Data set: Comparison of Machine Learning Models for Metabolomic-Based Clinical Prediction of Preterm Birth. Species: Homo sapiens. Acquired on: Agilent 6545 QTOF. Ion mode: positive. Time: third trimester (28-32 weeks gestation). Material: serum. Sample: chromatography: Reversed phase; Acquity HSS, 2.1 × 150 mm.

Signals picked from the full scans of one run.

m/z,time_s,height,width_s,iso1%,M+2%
289.153,610,2.6e4,4,8,-
267.171,610,6.2e3,4,11,-
343.223,615,6.1e3,4,16,-
522.353,615,5.8e3,4,26,-
287.197,617,4.0e3,3,17,-
349.197,619,5.9e3,4,16,-
235.168,622,4.0e3,4,14,-
309.205,623,1.0e4,4,14,-
331.187,623,4.1e3,4,17,-
553.334,625,5.1e4,3,22,3
489.338,626,4.7e3,4,18,-
269.208,626,3.1e4,4,9,1
522.354,627,7.5e4,5,20,2
280.654,627,8.0e3,5,7,-
445.312,627,7.3e3,4,21,3
544.336,627,2.4e4,5,19,3
313.234,627,2.2e4,4,12,1
401.286,628,1.3e4,4,17,2
357.260,628,1.5e4,4,16,2
322.237,630,1.1e5,5,15,1
481.276,630,4.7e4,3,17,2
221.117,630,2.8e4,3,9,1
161.096,630,4.8e3,4,11,-
299.162,631,2.1e5,4,12,1
294.206,631,2.7e4,3,13,1
575.333,631,7.1e3,4,29,6
315.135,631,5.5e3,4,16,-
365.135,638,4.7e3,7,18,-
421.231,640,8.0e3,3,15,-
379.186,653,4.8e3,3,20,-
291.229,654,1.3e4,4,12,-
301.141,657,1.6e5,5,12,1
324.216,657,8.8e3,5,17,-
279.158,657,7.8e3,4,16,-
579.291,657,7.6e3,4,25,5
149.023,657,8.6e3,5,9,-
379.187,662,6.1e3,6,19,-
331.187,662,5.3e3,4,17,-
349.176,664,1.0e4,4,16,3
327.229,666,4.0e3,4,20,-
327.249,668,7.0e3,4,14,-
283.223,668,5.8e3,5,14,-
371.275,668,4.4e3,4,20,-
90.507,677,7.0e3,243,-,-
309.203,707,1.1e4,4,15,2
144.982,714,8.0e3,90,-,-
374.302,720,5.7e3,5,-,-
437.286,723,1.4e4,3,18,3
367.187,723,5.3e3,4,17,35
494.564,735,5.9e3,7,28,5
361.166,742,1.3e4,3,17,32
184.985,747,6.1e3,13,6,-
682.362,748,7.5e3,3,29,6
659.285,749,4.4e3,3,26,-
337.166,750,1.7e4,5,15,29
522.596,751,1.5e4,8,-,-
523.599,752,4.4e3,8,-,-
550.627,772,1.4e4,11,33,5
491.369,778,7.0e3,3,-,-
561.411,778,1.6e4,3,24,-
583.393,778,4.7e3,3,29,-
563.427,779,7.9e4,3,25,3
585.409,779,2.3e4,3,23,4
491.369,788,9.0e3,4,23,4
563.427,789,2.4e4,3,22,3
585.409,789,8.9e3,3,25,5
423.250,847,8.9e3,4,21,35
144.982,861,8.4e3,97,-,-
585.269,876,4.7e3,6,36,8
338.341,882,6.0e3,5,20,-
140.995,884,4.5e3,16,-,-
203.971,885,5.5e3,11,8,-
243.884,885,6.5e3,12,13,33
100.956,885,5.0e3,13,-,-
184.985,886,3.5e4,14,-,-
90.507,886,2.5e4,9,-,-
98.961,886,1.7e4,12,-,-
201.975,886,1.6e4,10,-,-
143.959,886,1.4e4,14,-,-
186.980,886,1.1e4,13,-,-
69.994,886,1.1e4,7,-,-
99.968,886,6.0e3,15,-,-
145.954,886,5.2e3,14,8,11
114.956,886,4.7e3,12,-,-
139.988,886,4.3e3,14,-,-
70.991,886,4.3e3,8,-,-
91.504,886,8.6e3,9,-,-
121.051,932,2.4e4,15,-,-
922.010,946,2.0e5,13,17,1
121.051,946,2.3e4,13,-,-
121.051,971,2.4e4,15,-,-
923.012,1002,3.2e4,31,-,-
121.051,1042,2.2e4,2,-,-
923.012,1084,3.3e4,16,-,-
